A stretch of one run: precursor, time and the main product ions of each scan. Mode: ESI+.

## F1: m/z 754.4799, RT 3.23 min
1) 103.0731,16%
2) 133.0872,5%
3) 177.0531,8%
4) 265.1667,6%
5) 272.1243,4%
6) 304.1324,4%
7) 356.0966,4%
8) 368.2499,4%
9) 380.1249,4%
10) 724.0983,5%
11) 737.4590,15%
12) 738.4491,7%
13) 752.3375,5%
14) 754.4838,100%

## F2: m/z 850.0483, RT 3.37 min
1) 89.0604,11%
2) 93.0699,12%
3) 126.0693,12%
4) 178.0433,14%
5) 245.9322,17%
6) 291.9476,11%
7) 339.9384,14%
8) 399.1136,14%
9) 486.2021,12%
10) 651.6602,12%
11) 675.9755,17%
12) 687.3221,12%
13) 807.9905,100%
14) 809.0214,31%

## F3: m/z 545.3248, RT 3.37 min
1) 123.1183,9%
2) 162.0925,8%
3) 199.1416,9%
4) 231.1003,10%
5) 235.1676,11%
6) 395.4757,8%
7) 413.8855,11%
8) 498.5019,8%
9) 507.5001,14%
10) 526.5103,13%
11) 527.2552,9%
12) 543.2503,14%
13) 543.3142,24%
14) 545.3240,100%

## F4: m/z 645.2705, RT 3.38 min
1) 219.0555,6%
2) 238.9831,4%
3) 300.1401,4%
4) 335.1572,5%
5) 419.1947,5%
6) 462.0888,5%
7) 483.2251,10%
8) 484.2182,5%
9) 541.5112,5%
10) 584.2604,5%
11) 586.9072,5%
12) 625.5955,5%
13) 643.2897,7%
14) 645.2717,100%

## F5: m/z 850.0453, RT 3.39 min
1) 127.0359,15%
2) 152.0431,17%
3) 223.1107,15%
4) 235.0605,16%
5) 243.9320,16%
6) 317.2116,18%
7) 535.1992,17%
8) 675.9819,17%
9) 735.1503,16%
10) 808.0067,85%
11) 808.9937,37%
12) 847.3408,18%
13) 847.4864,100%
14) 848.4923,58%

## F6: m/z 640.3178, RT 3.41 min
1) 105.0675,6%
2) 125.1311,5%
3) 176.0362,6%
4) 207.0675,6%
5) 207.1393,11%
6) 281.1738,100%
7) 282.1839,9%
8) 283.1722,7%
9) 316.0598,8%
10) 331.0763,24%
11) 386.4760,8%
12) 443.2294,8%
13) 471.1819,5%
14) 567.1394,6%

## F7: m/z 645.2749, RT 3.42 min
1) 147.0718,10%
2) 164.1111,6%
3) 177.0436,7%
4) 217.1236,8%
5) 267.1407,8%
6) 277.1812,6%
7) 281.1753,7%
8) 282.1858,9%
9) 372.1560,6%
10) 384.1521,7%
11) 395.2488,7%
12) 483.2198,13%
13) 643.1589,6%
14) 645.2707,100%

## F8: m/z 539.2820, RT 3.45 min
1) 207.1242,13%
2) 208.1479,15%
3) 271.1841,13%
4) 299.9228,13%
5) 337.1221,16%
6) 367.2076,13%
7) 446.6851,14%
8) 480.9908,16%
9) 498.4903,41%
10) 507.4955,39%
11) 524.4687,12%
12) 528.8003,14%
13) 537.2617,29%
14) 539.2867,100%

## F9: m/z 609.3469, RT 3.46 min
1) 149.1309,16%
2) 151.1108,14%
3) 169.1194,11%
4) 271.2451,12%
5) 289.2480,55%
6) 291.2719,25%
7) 301.0693,15%
8) 305.2444,21%
9) 307.2592,100%
10) 308.2671,34%
11) 325.2729,41%
12) 555.3096,13%
13) 572.0222,12%
14) 607.2744,83%

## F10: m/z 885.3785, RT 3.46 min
1) 118.0672,11%
2) 153.0876,13%
3) 157.0964,18%
4) 162.0573,19%
5) 177.0544,15%
6) 277.0719,10%
7) 281.1543,11%
8) 286.1476,12%
9) 330.1396,15%
10) 337.1111,12%
11) 385.1782,18%
12) 427.1674,10%
13) 589.2714,10%
14) 885.3729,100%

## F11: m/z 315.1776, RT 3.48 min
1) 106.0294,8%
2) 123.0778,8%
3) 149.0566,10%
4) 161.0908,5%
5) 177.0105,9%
6) 189.1604,7%
7) 191.9310,7%
8) 196.1155,10%
9) 200.1538,7%
10) 228.8528,7%
11) 233.0699,7%
12) 233.1512,8%
13) 275.0338,7%
14) 315.1750,100%

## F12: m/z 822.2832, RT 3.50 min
1) 149.0605,23%
2) 153.0187,15%
3) 153.0530,19%
4) 179.0332,14%
5) 195.0656,32%
6) 216.1087,13%
7) 245.0438,12%
8) 293.1178,15%
9) 497.1393,100%
10) 498.1499,42%
11) 540.1594,12%
12) 625.1934,13%
13) 646.4509,11%
14) 819.1985,19%

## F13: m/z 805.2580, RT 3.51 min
1) 85.0256,8%
2) 129.0558,6%
3) 149.0606,10%
4) 153.0178,31%
5) 153.0529,12%
6) 179.0352,16%
7) 195.0673,21%
8) 197.0703,7%
9) 479.1309,9%
10) 497.1422,100%
11) 498.1460,23%
12) 499.1522,10%
13) 521.1401,12%
14) 539.1492,8%

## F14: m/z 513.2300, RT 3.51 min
1) 169.0756,13%
2) 178.0585,16%
3) 247.1207,18%
4) 267.0308,14%
5) 269.1683,17%
6) 290.0536,19%
7) 329.1269,12%
8) 369.1332,17%
9) 370.8930,14%
10) 387.1541,13%
11) 389.1870,15%
12) 413.1185,13%
13) 467.2308,28%
14) 513.2330,100%

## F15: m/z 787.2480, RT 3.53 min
1) 153.0192,20%
2) 203.0682,10%
3) 207.0590,10%
4) 219.0307,13%
5) 236.9654,10%
6) 252.0818,24%
7) 311.0446,13%
8) 311.0921,100%
9) 312.0911,21%
10) 313.0671,10%
11) 315.0818,11%
12) 355.0780,11%
13) 479.1332,33%
14) 480.1352,16%

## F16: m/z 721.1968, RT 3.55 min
1) 119.0458,3%
2) 147.0434,6%
3) 175.0370,23%
4) 176.0442,5%
5) 179.0697,3%
6) 207.0638,100%
7) 208.0701,22%
8) 209.0728,3%
9) 298.1615,3%
10) 315.0483,4%
11) 316.0555,3%
12) 413.1143,3%
13) 470.6803,3%
14) 528.1806,3%

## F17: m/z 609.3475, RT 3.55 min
1) 121.1024,17%
2) 123.0793,15%
3) 129.0502,15%
4) 139.1110,17%
5) 165.1294,16%
6) 207.0648,19%
7) 289.2549,39%
8) 303.0961,15%
9) 306.2528,18%
10) 307.2630,100%
11) 308.2616,29%
12) 324.2643,15%
13) 325.2689,17%
14) 555.3196,16%

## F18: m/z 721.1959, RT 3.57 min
1) 103.0402,5%
2) 119.0480,10%
3) 147.0450,15%
4) 164.0474,7%
5) 175.0335,13%
6) 179.0715,6%
7) 207.0375,5%
8) 207.0641,100%
9) 208.0626,12%
10) 281.1728,6%
11) 316.0594,11%
12) 345.9646,5%
13) 677.7092,5%
14) 716.7523,5%

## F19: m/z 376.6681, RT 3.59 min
1) 164.0742,9%
2) 180.1052,7%
3) 198.0619,6%
4) 217.0815,7%
5) 244.1152,7%
6) 274.2324,8%
7) 292.1243,10%
8) 340.6580,6%
9) 341.1425,8%
10) 354.6523,52%
11) 355.1545,25%
12) 355.6588,8%
13) 356.1465,9%
14) 376.6658,100%

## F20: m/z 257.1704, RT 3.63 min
1) 141.0927,8%
2) 176.9721,15%
3) 236.9952,9%
4) 239.1260,13%
5) 257.1687,100%

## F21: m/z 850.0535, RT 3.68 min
1) 76.0405,11%
2) 145.0275,14%
3) 162.9552,12%
4) 163.0733,11%
5) 164.0802,14%
6) 173.0605,12%
7) 177.0569,18%
8) 181.0471,11%
9) 254.1846,10%
10) 509.3569,11%
11) 675.9833,12%
12) 807.9998,100%
13) 808.9980,11%
14) 850.0563,14%

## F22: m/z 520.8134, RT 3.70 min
1) 89.0620,30%
2) 135.0934,15%
3) 210.9212,13%
4) 231.0468,18%
5) 235.1612,16%
6) 257.2079,13%
7) 274.0688,100%
8) 473.1710,13%
9) 498.5091,13%
10) 507.4958,20%
11) 509.8223,29%
12) 512.8008,13%
13) 513.3238,16%
14) 520.8060,17%

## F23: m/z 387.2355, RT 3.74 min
1) 118.0921,3%
2) 121.0641,4%
3) 131.0855,5%
4) 177.0563,3%
5) 187.0558,3%
6) 215.0241,3%
7) 225.0780,3%
8) 273.0910,4%
9) 303.0489,4%
10) 367.2119,5%
11) 368.2491,3%
12) 381.1779,6%
13) 384.6649,3%
14) 387.2335,100%

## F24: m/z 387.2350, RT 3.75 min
1) 110.0787,3%
2) 117.0315,3%
3) 127.0370,3%
4) 133.0848,3%
5) 133.1022,5%
6) 137.0593,3%
7) 137.1168,3%
8) 140.9843,3%
9) 155.0654,4%
10) 177.0472,4%
11) 199.0730,3%
12) 233.0791,3%
13) 329.1311,3%
14) 387.2354,100%

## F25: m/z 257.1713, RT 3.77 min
1) 97.1038,6%
2) 110.1038,5%
3) 151.1081,6%
4) 156.9762,6%
5) 167.0231,4%
6) 183.1758,7%
7) 193.0967,6%
8) 196.1397,5%
9) 197.1299,4%
10) 217.1125,4%
11) 218.0548,4%
12) 255.1683,9%
13) 255.2336,6%
14) 257.1706,100%

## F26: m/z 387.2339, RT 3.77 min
1) 147.0441,6%
2) 158.9301,12%
3) 173.1143,8%
4) 207.0748,8%
5) 258.1934,10%
6) 262.1460,6%
7) 269.1252,10%
8) 302.1186,17%
9) 302.9346,12%
10) 319.6931,10%
11) 365.1403,6%
12) 377.0596,13%
13) 385.2104,7%
14) 387.2328,100%

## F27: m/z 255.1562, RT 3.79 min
1) 107.0712,5%
2) 226.1271,9%
3) 233.0739,9%
4) 255.1586,100%

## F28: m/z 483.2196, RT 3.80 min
1) 194.9975,10%
2) 231.1830,8%
3) 252.9882,11%
4) 267.2146,11%
5) 277.0477,11%
6) 300.1681,9%
7) 331.0953,11%
8) 356.0717,11%
9) 366.1220,10%
10) 393.2822,11%
11) 408.1552,14%
12) 416.1407,9%
13) 437.2010,12%
14) 483.2188,100%

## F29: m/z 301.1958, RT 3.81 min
1) 84.9004,10%
2) 97.0650,12%
3) 115.0770,13%
4) 125.0903,5%
5) 131.0036,10%
6) 165.9953,8%
7) 171.0753,6%
8) 215.1315,5%
9) 233.0899,9%
10) 263.0046,7%
11) 282.9738,8%
12) 283.0755,6%
13) 301.1950,100%

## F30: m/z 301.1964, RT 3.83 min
1) 97.0985,5%
2) 130.0590,11%
3) 134.0606,7%
4) 149.0816,6%
5) 171.1146,6%
6) 181.1314,5%
7) 182.0667,5%
8) 206.0300,5%
9) 249.0145,5%
10) 250.9964,5%
11) 283.2559,6%
12) 285.2142,6%
13) 299.0857,9%
14) 301.2006,100%

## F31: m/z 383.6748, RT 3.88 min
1) 231.0769,5%
2) 236.0706,4%
3) 246.1343,5%
4) 254.1116,5%
5) 340.1562,4%
6) 352.1812,4%
7) 361.1639,4%
8) 361.6641,4%
9) 368.6562,6%
10) 369.1634,5%
11) 369.6798,6%
12) 374.6703,27%
13) 375.1720,6%
14) 383.6767,100%

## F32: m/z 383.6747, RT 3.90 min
1) 157.0264,2%
2) 184.0648,3%
3) 246.1408,3%
4) 268.1129,2%
5) 271.1155,2%
6) 326.1571,3%
7) 355.1756,3%
8) 360.6786,4%
9) 369.6758,3%
10) 374.6707,18%
11) 375.1724,11%
12) 375.6808,2%
13) 377.6714,2%
14) 383.6746,100%

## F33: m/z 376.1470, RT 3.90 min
1) 130.0627,13%
2) 167.0677,4%
3) 170.0587,6%
4) 214.0433,4%
5) 218.0868,4%
6) 298.1144,6%
7) 302.0912,5%
8) 310.1343,5%
9) 329.1333,6%
10) 340.1327,4%
11) 353.1512,4%
12) 362.1490,7%
13) 374.4564,5%
14) 376.1458,100%

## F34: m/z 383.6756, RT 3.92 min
1) 130.0653,4%
2) 218.0347,4%
3) 232.1069,6%
4) 255.0949,3%
5) 288.1446,5%
6) 313.1369,5%
7) 341.1706,3%
8) 355.1542,3%
9) 360.6812,8%
10) 368.6708,11%
11) 369.6735,5%
12) 374.6662,14%
13) 375.1678,5%
14) 383.6732,100%

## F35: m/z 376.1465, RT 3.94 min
1) 120.9786,6%
2) 130.0657,30%
3) 131.0103,6%
4) 158.9954,9%
5) 170.0573,12%
6) 177.1046,6%
7) 194.9439,8%
8) 225.0530,7%
9) 226.0719,6%
10) 308.1139,6%
11) 321.0865,9%
12) 356.0345,6%
13) 362.1445,11%
14) 376.1455,100%

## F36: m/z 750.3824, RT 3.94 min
1) 130.0639,16%
2) 170.0559,12%
3) 174.1305,11%
4) 190.9983,12%
5) 207.0711,19%
6) 235.1665,16%
7) 283.2442,11%
8) 302.1923,13%
9) 341.1239,13%
10) 376.1498,21%
11) 383.6701,12%
12) 609.3076,16%
13) 722.3783,21%
14) 750.3774,100%

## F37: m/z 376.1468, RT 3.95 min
1) 130.0634,23%
2) 157.0917,11%
3) 171.0490,16%
4) 209.0846,10%
5) 211.0336,10%
6) 217.0571,15%
7) 219.0755,17%
8) 223.7613,19%
9) 255.7950,18%
10) 294.0670,12%
11) 314.1400,13%
12) 362.6547,15%
13) 373.1936,11%
14) 376.1495,100%

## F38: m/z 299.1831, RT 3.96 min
1) 121.0995,6%
2) 180.9406,10%
3) 181.0044,5%
4) 187.9422,5%
5) 198.9393,7%
6) 205.1936,7%
7) 205.9729,9%
8) 281.1721,5%
9) 283.1750,6%
10) 299.1789,100%

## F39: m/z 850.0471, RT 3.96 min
1) 121.0634,23%
2) 245.9372,21%
3) 339.9570,12%
4) 351.0902,12%
5) 391.1712,13%
6) 419.1609,22%
7) 675.9807,30%
8) 708.7292,12%
9) 736.3275,14%
10) 791.0194,13%
11) 807.9957,100%
12) 808.9927,33%
13) 847.2560,22%
14) 850.0518,13%

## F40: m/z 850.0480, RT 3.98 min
1) 192.0755,10%
2) 193.0879,10%
3) 207.0736,10%
4) 223.2110,10%
5) 245.9317,12%
6) 376.1503,11%
7) 377.1928,10%
8) 395.7050,10%
9) 526.1341,10%
10) 557.2394,10%
11) 675.9950,13%
12) 727.2892,17%
13) 808.0023,100%
14) 808.9857,21%

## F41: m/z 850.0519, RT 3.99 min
1) 127.0431,15%
2) 202.9798,12%
3) 205.0118,12%
4) 245.9367,13%
5) 264.9322,12%
6) 269.1720,12%
7) 343.1263,19%
8) 452.1191,14%
9) 521.0936,12%
10) 543.9519,13%
11) 735.2920,12%
12) 808.0013,100%
13) 810.0105,14%
14) 832.4454,16%

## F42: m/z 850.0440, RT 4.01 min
1) 147.0765,9%
2) 157.1018,12%
3) 207.0616,11%
4) 369.0623,10%
5) 371.0662,10%
6) 375.0973,11%
7) 477.9475,9%
8) 656.2268,10%
9) 675.9756,11%
10) 707.5804,11%
11) 807.9990,100%
12) 808.9991,10%
13) 810.0048,9%
14) 847.2330,9%

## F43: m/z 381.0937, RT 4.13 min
1) 156.1466,6%
2) 204.9443,8%
3) 205.9438,8%
4) 267.0623,7%
5) 269.8160,6%
6) 289.1495,8%
7) 300.9094,6%
8) 318.0274,9%
9) 319.1133,7%
10) 325.1273,9%
11) 351.0583,6%
12) 365.3362,9%
13) 379.1645,11%
14) 381.0967,100%

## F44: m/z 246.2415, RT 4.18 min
1) 102.0909,9%
2) 130.9940,8%
3) 149.0115,3%
4) 165.0689,6%
5) 173.0108,4%
6) 206.9346,6%
7) 212.0049,6%
8) 219.0105,5%
9) 228.2328,16%
10) 246.2436,100%

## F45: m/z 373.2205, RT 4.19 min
1) 127.9684,8%
2) 176.0375,6%
3) 237.0895,8%
4) 253.0384,7%
5) 261.0229,6%
6) 292.1228,7%
7) 295.1441,6%
8) 311.0493,5%
9) 324.0657,7%
10) 343.0066,7%
11) 343.1277,6%
12) 349.1653,5%
13) 350.0950,7%
14) 373.2185,100%

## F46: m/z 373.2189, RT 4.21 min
1) 115.0374,10%
2) 156.0277,11%
3) 166.9329,11%
4) 172.0766,9%
5) 215.0590,10%
6) 244.0973,21%
7) 287.0023,9%
8) 295.2079,10%
9) 308.9889,9%
10) 318.1043,15%
11) 325.1209,9%
12) 327.1270,14%
13) 333.1194,16%
14) 373.2214,100%

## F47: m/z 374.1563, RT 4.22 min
1) 177.0025,31%
2) 183.0130,14%
3) 224.0462,17%
4) 228.0594,22%
5) 244.1028,15%
6) 252.0931,22%
7) 293.1245,41%
8) 317.1633,18%
9) 318.1226,19%
10) 322.0984,17%
11) 325.1199,100%
12) 333.1194,31%
13) 345.0858,15%
14) 365.1516,21%

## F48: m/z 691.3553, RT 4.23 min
1) 109.1022,11%
2) 128.0310,11%
3) 130.0693,11%
4) 151.1078,11%
5) 159.1260,14%
6) 167.0571,14%
7) 269.1050,12%
8) 269.1728,100%
9) 270.1794,15%
10) 289.1103,14%
11) 327.9901,12%
12) 374.1416,12%
13) 413.2247,22%
14) 443.2332,11%

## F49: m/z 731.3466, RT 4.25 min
1) 157.0985,7%
2) 206.0628,11%
3) 207.0663,10%
4) 246.1380,7%
5) 269.2229,7%
6) 322.0710,8%
7) 369.1159,9%
8) 423.4465,8%
9) 470.1758,7%
10) 521.2203,8%
11) 526.2131,8%
12) 581.2546,8%
13) 601.7685,8%
14) 731.3433,100%

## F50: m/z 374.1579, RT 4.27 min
1) 127.0349,18%
2) 130.9982,20%
3) 150.0275,15%
4) 211.0578,25%
5) 228.0553,27%
6) 244.0959,49%
7) 252.0997,53%
8) 293.1471,16%
9) 305.1041,19%
10) 318.1122,27%
11) 325.1221,100%
12) 325.3316,18%
13) 333.1280,19%
14) 374.1609,71%

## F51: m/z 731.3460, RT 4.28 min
1) 81.0695,5%
2) 113.0079,6%
3) 187.1146,4%
4) 203.0494,5%
5) 221.0776,11%
6) 244.0925,4%
7) 255.1540,5%
8) 324.9599,5%
9) 349.2323,5%
10) 418.6895,6%
11) 457.2143,4%
12) 569.2836,8%
13) 729.3334,6%
14) 731.3434,100%

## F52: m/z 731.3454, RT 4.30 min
1) 131.0839,9%
2) 145.1056,12%
3) 221.0837,17%
4) 239.1387,9%
5) 270.1772,9%
6) 271.0861,9%
7) 334.0325,10%
8) 369.1170,11%
9) 383.1333,13%
10) 457.2141,10%
11) 549.1504,10%
12) 583.9899,10%
13) 728.3361,15%
14) 731.3463,100%

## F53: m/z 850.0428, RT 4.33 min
1) 135.1277,24%
2) 165.9410,13%
3) 169.0651,14%
4) 243.1085,12%
5) 288.0019,14%
6) 471.9619,13%
7) 491.0815,12%
8) 493.3408,13%
9) 539.0759,12%
10) 654.5413,23%
11) 675.9665,16%
12) 749.5793,14%
13) 807.9998,100%
14) 846.3685,12%

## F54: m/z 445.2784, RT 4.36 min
1) 97.0232,5%
2) 131.0871,5%
3) 166.0901,7%
4) 175.0366,6%
5) 271.1574,5%
6) 298.9487,6%
7) 330.1679,5%
8) 344.2560,8%
9) 397.1939,7%
10) 425.3105,6%
11) 442.6719,8%
12) 442.7065,6%
13) 443.2609,9%
14) 445.2775,100%

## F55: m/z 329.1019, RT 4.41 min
1) 164.9841,20%
2) 169.0651,22%
3) 231.1405,17%
4) 240.0791,28%
5) 268.0727,100%
6) 296.0659,87%
7) 296.1003,24%
8) 297.0676,36%
9) 298.0822,17%
10) 313.0715,18%
11) 314.0789,89%
12) 315.0754,45%
13) 316.0488,16%
14) 316.1089,20%

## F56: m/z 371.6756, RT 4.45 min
1) 169.0644,6%
2) 222.1007,6%
3) 256.1286,5%
4) 268.0961,5%
5) 307.1787,5%
6) 326.6594,21%
7) 327.1526,9%
8) 328.1479,5%
9) 335.6719,6%
10) 349.6602,20%
11) 350.1558,8%
12) 350.2267,5%
13) 353.6784,5%
14) 371.6739,100%

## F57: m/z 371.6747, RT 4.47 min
1) 229.0892,6%
2) 270.1139,11%
3) 286.0865,6%
4) 292.1225,7%
5) 297.0706,11%
6) 299.1461,7%
7) 300.0626,7%
8) 328.1514,9%
9) 343.0819,22%
10) 344.0795,10%
11) 350.1757,9%
12) 356.0870,6%
13) 364.1749,6%
14) 371.6729,100%

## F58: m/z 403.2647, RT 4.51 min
1) 145.0991,5%
2) 166.0684,3%
3) 211.0319,5%
4) 217.0341,7%
5) 232.1234,5%
6) 253.1655,8%
7) 269.0638,3%
8) 279.7167,6%
9) 302.9362,4%
10) 315.0795,4%
11) 339.2295,4%
12) 349.0317,3%
13) 401.2532,15%
14) 403.2667,100%

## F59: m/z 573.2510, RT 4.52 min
1) 165.0886,7%
2) 178.0212,8%
3) 231.0564,8%
4) 312.1436,7%
5) 329.1616,7%
6) 374.1206,7%
7) 401.3633,7%
8) 526.5063,21%
9) 535.4943,8%
10) 559.1945,7%
11) 569.2701,7%
12) 570.2889,13%
13) 570.3243,10%
14) 573.2559,100%

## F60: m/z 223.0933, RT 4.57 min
1) 130.9931,7%
2) 140.9552,4%
3) 151.9676,6%
4) 159.9742,6%
5) 202.9647,8%
6) 204.0446,12%
7) 219.9778,8%
8) 223.0910,100%

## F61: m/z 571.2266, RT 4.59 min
1) 117.0700,9%
2) 127.0365,2%
3) 159.1131,17%
4) 177.1313,3%
5) 249.1298,3%
6) 306.1667,2%
7) 323.1717,24%
8) 324.1732,3%
9) 526.5071,4%
10) 527.2402,3%
11) 528.4821,3%
12) 569.2098,2%
13) 569.2913,41%
14) 571.2284,100%

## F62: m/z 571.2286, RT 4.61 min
1) 159.1107,16%
2) 177.1160,12%
3) 251.1199,12%
4) 266.0371,14%
5) 292.1183,18%
6) 323.1677,31%
7) 324.1744,12%
8) 373.1362,12%
9) 505.1437,17%
10) 513.3355,13%
11) 527.0026,31%
12) 527.2466,12%
13) 569.2995,72%
14) 571.2357,100%

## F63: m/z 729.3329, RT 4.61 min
1) 119.0795,9%
2) 171.0867,8%
3) 223.1442,6%
4) 229.1464,9%
5) 255.0473,9%
6) 321.0761,6%
7) 347.1012,8%
8) 373.1345,5%
9) 387.0699,6%
10) 567.2835,13%
11) 639.2973,6%
12) 692.1641,6%
13) 726.8179,7%
14) 729.3303,100%

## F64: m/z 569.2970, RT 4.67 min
1) 119.0016,7%
2) 147.1174,9%
3) 361.0741,8%
4) 385.1472,7%
5) 386.0744,7%
6) 395.2247,8%
7) 396.6762,6%
8) 456.1699,7%
9) 501.1046,6%
10) 515.8463,7%
11) 527.0161,8%
12) 555.5391,7%
13) 567.2746,7%
14) 569.2968,100%

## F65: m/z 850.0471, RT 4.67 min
1) 166.9522,12%
2) 168.0715,12%
3) 208.9751,12%
4) 209.0759,11%
5) 245.9274,11%
6) 247.9366,13%
7) 284.1417,14%
8) 355.0558,12%
9) 433.1865,14%
10) 702.2664,22%
11) 719.0809,11%
12) 808.0037,100%
13) 809.0013,13%
14) 846.9824,14%

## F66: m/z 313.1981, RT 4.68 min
1) 131.0479,23%
2) 149.0580,5%
3) 150.0640,6%
4) 162.0938,6%
5) 167.1469,5%
6) 184.1075,5%
7) 195.1350,4%
8) 206.1291,8%
9) 228.9271,7%
10) 248.1656,5%
11) 266.9056,6%
12) 283.0262,6%
13) 302.1704,5%
14) 313.1977,100%

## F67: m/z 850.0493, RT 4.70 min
1) 195.0444,8%
2) 239.0855,9%
3) 297.0689,9%
4) 297.9308,9%
5) 299.0722,8%
6) 431.9362,8%
7) 746.9808,8%
8) 807.2723,8%
9) 807.9946,100%
10) 809.0256,13%
11) 810.0024,11%
12) 833.9152,8%
13) 848.5151,10%
14) 850.0502,21%

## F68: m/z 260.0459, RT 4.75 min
1) 167.0293,14%
2) 186.0300,28%
3) 195.0342,19%
4) 207.0289,8%
5) 209.0157,11%
6) 223.0622,27%
7) 224.0624,100%
8) 225.0456,57%
9) 226.0384,37%
10) 227.0165,23%
11) 227.0404,27%
12) 228.0333,9%
13) 252.0368,13%
14) 260.0451,26%

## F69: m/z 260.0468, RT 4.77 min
1) 158.0211,14%
2) 167.0092,12%
3) 184.9881,10%
4) 186.0270,39%
5) 186.1054,11%
6) 187.0270,17%
7) 195.0339,43%
8) 209.0145,18%
9) 223.0610,59%
10) 224.0622,63%
11) 225.0449,100%
12) 226.0422,94%
13) 227.0432,73%
14) 260.0440,28%

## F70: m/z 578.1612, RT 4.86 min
1) 166.0653,4%
2) 218.0331,4%
3) 218.2450,4%
4) 327.1459,3%
5) 343.0812,9%
6) 349.2365,7%
7) 371.0587,19%
8) 377.0756,4%
9) 379.0692,7%
10) 380.0605,9%
11) 386.0813,37%
12) 394.0887,4%
13) 401.1083,4%
14) 578.1602,100%

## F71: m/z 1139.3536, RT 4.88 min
1) 365.0614,5%
2) 380.0837,3%
3) 395.1093,100%
4) 396.1125,19%
5) 397.1155,4%
6) 767.2288,26%
7) 768.2319,9%
8) 769.2386,3%

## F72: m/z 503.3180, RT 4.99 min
1) 102.0909,14%
2) 162.0533,9%
3) 193.1138,9%
4) 217.1395,8%
5) 267.1232,7%
6) 271.1544,7%
7) 313.9847,9%
8) 376.8523,10%
9) 397.0841,9%
10) 427.0980,6%
11) 442.3133,7%
12) 463.1733,9%
13) 483.3548,8%
14) 503.3187,100%

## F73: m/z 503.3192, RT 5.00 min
1) 133.0863,15%
2) 140.0625,6%
3) 175.1324,9%
4) 200.0551,6%
5) 375.0786,7%
6) 376.9334,8%
7) 393.2072,6%
8) 400.9679,9%
9) 408.6697,7%
10) 411.9832,6%
11) 434.1513,7%
12) 483.3482,8%
13) 485.0433,6%
14) 503.3159,100%

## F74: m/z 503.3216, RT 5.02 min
1) 264.9897,8%
2) 267.1093,9%
3) 279.1580,9%
4) 283.1712,10%
5) 287.1271,8%
6) 317.0164,9%
7) 332.1087,16%
8) 362.9238,13%
9) 385.4504,13%
10) 423.9711,10%
11) 436.7098,17%
12) 461.1469,10%
13) 501.3170,15%
14) 503.3149,100%

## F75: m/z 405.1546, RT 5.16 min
1) 165.0074,6%
2) 166.0599,8%
3) 183.0233,10%
4) 211.0207,12%
5) 212.0277,9%
6) 226.0442,15%
7) 229.0195,6%
8) 241.0698,100%
9) 242.0873,8%
10) 328.9523,8%
11) 347.1294,6%
12) 387.1297,5%
13) 403.1322,9%
14) 405.1559,95%

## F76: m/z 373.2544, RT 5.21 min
1) 240.9693,12%
2) 242.0790,13%
3) 269.0673,11%
4) 271.0577,17%
5) 285.0244,15%
6) 314.1442,11%
7) 317.0638,18%
8) 326.0464,13%
9) 330.0362,16%
10) 342.0614,14%
11) 343.0609,15%
12) 345.0552,41%
13) 360.0871,21%
14) 373.2556,100%

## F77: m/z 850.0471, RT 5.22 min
1) 205.0131,11%
2) 263.0555,11%
3) 269.1226,9%
4) 287.9977,9%
5) 364.8882,8%
6) 461.2946,9%
7) 543.9614,10%
8) 674.8234,9%
9) 792.1112,9%
10) 807.9092,11%
11) 808.0045,100%
12) 809.0067,24%
13) 812.8861,8%
14) 850.0488,22%

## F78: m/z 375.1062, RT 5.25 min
1) 149.0514,7%
2) 197.0093,11%
3) 215.0132,7%
4) 271.0603,8%
5) 315.0734,10%
6) 327.0452,18%
7) 330.0168,9%
8) 345.0581,40%
9) 346.0647,15%
10) 357.0964,12%
11) 360.0822,16%
12) 373.1289,7%
13) 373.2553,55%
14) 375.1100,100%

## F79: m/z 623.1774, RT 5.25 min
1) 233.0315,7%
2) 321.0444,6%
3) 329.0449,7%
4) 371.0556,9%
5) 386.0443,7%
6) 387.0772,8%
7) 392.0658,10%
8) 400.0709,8%
9) 401.0698,65%
10) 409.0846,17%
11) 416.0925,28%
12) 425.0898,7%
13) 616.1759,9%
14) 623.1776,100%

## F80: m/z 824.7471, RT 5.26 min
1) 395.0731,23%
2) 396.0756,4%
3) 397.0737,1%
4) 401.0669,3%
5) 410.0978,10%
6) 411.1017,3%
7) 416.0924,2%
8) 425.1194,100%
9) 426.1236,16%
10) 427.1297,2%
11) 443.1269,1%
12) 623.1770,3%
13) 623.6787,3%
14) 624.1772,1%

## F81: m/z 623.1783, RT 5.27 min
1) 113.0598,12%
2) 287.9385,12%
3) 300.0142,14%
4) 320.0321,11%
5) 392.0655,16%
6) 401.0693,25%
7) 408.3318,11%
8) 416.1031,14%
9) 425.1289,20%
10) 441.1091,12%
11) 585.6531,16%
12) 615.6756,19%
13) 616.1667,12%
14) 623.1755,100%

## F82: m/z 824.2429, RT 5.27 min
1) 395.0723,18%
2) 396.0782,3%
3) 410.0965,7%
4) 411.1042,2%
5) 425.1196,100%
6) 426.1237,17%
7) 427.1246,3%
8) 443.1260,1%
9) 466.1459,1%
10) 624.1787,1%

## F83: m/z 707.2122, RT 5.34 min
1) 178.0485,8%
2) 213.0860,9%
3) 264.1882,12%
4) 365.0994,100%
5) 366.0968,37%
6) 449.3773,8%
7) 457.2236,10%
8) 502.1439,8%
9) 505.1945,9%
10) 578.1218,10%
11) 579.9842,9%
12) 605.0784,8%
13) 621.7103,12%
14) 697.3302,8%

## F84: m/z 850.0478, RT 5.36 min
1) 163.0690,7%
2) 256.9533,10%
3) 301.0004,7%
4) 447.2414,8%
5) 451.9452,10%
6) 549.1937,7%
7) 563.9633,19%
8) 568.2953,7%
9) 679.3945,12%
10) 736.2341,11%
11) 751.5210,8%
12) 777.0533,8%
13) 808.0001,100%
14) 808.9927,27%

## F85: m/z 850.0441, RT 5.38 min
1) 147.1140,13%
2) 153.0036,12%
3) 245.9316,13%
4) 247.9305,19%
5) 269.1068,22%
6) 450.1665,13%
7) 492.1902,12%
8) 507.2131,12%
9) 519.0760,12%
10) 654.0193,20%
11) 681.2510,13%
12) 689.3781,13%
13) 807.9985,100%
14) 808.9926,22%

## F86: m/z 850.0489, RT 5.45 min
1) 246.9190,14%
2) 358.9430,10%
3) 431.9547,11%
4) 543.9449,10%
5) 563.9599,9%
6) 568.0181,10%
7) 617.7890,9%
8) 675.9913,15%
9) 680.8138,10%
10) 712.5725,9%
11) 737.3761,11%
12) 808.0028,100%
13) 809.0055,13%
14) 809.9954,10%

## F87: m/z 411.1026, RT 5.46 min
1) 131.0063,9%
2) 140.0699,16%
3) 173.0759,10%
4) 174.0457,14%
5) 300.9131,13%
6) 301.0763,9%
7) 318.1785,8%
8) 323.0662,15%
9) 324.9528,12%
10) 335.0284,9%
11) 336.9696,12%
12) 350.0576,13%
13) 409.2391,15%
14) 411.1073,100%

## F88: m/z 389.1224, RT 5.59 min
1) 179.0691,5%
2) 185.9617,8%
3) 196.1472,6%
4) 241.0446,5%
5) 313.0645,7%
6) 331.0833,15%
7) 341.6725,6%
8) 356.0828,13%
9) 359.0726,7%
10) 373.0635,6%
11) 374.0805,5%
12) 387.0850,6%
13) 387.1779,6%
14) 389.1253,100%

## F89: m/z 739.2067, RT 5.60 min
1) 85.0283,3%
2) 278.1624,3%
3) 298.0844,2%
4) 359.1116,8%
5) 366.0684,3%
6) 373.0599,2%
7) 379.1889,4%
8) 379.2454,15%
9) 380.2481,3%
10) 381.0951,100%
11) 382.0974,27%
12) 383.1019,7%
13) 384.1039,2%
14) 558.1230,3%

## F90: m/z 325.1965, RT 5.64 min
1) 125.1301,12%
2) 133.0838,8%
3) 142.0211,10%
4) 149.0134,10%
5) 207.1530,14%
6) 218.1461,11%
7) 251.0073,8%
8) 295.1444,7%
9) 312.0818,9%
10) 317.0016,11%
11) 320.9514,15%
12) 323.0989,7%
13) 323.1443,100%
14) 325.1954,94%

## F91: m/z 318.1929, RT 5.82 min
1) 107.0844,26%
2) 135.0768,34%
3) 163.0769,27%
4) 167.0994,11%
5) 181.1213,40%
6) 191.1075,15%
7) 195.0984,8%
8) 209.1156,14%
9) 210.1171,10%
10) 241.1479,18%
11) 242.1400,11%
12) 256.1236,12%
13) 269.1383,100%
14) 270.1349,11%

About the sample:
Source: Citrus sinensis
Acquired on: maXis 4G
Sample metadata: extract: ethanol (100%); material: leaf
Study: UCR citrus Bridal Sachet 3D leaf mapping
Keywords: citrus, orange, HLB, greening, leaf
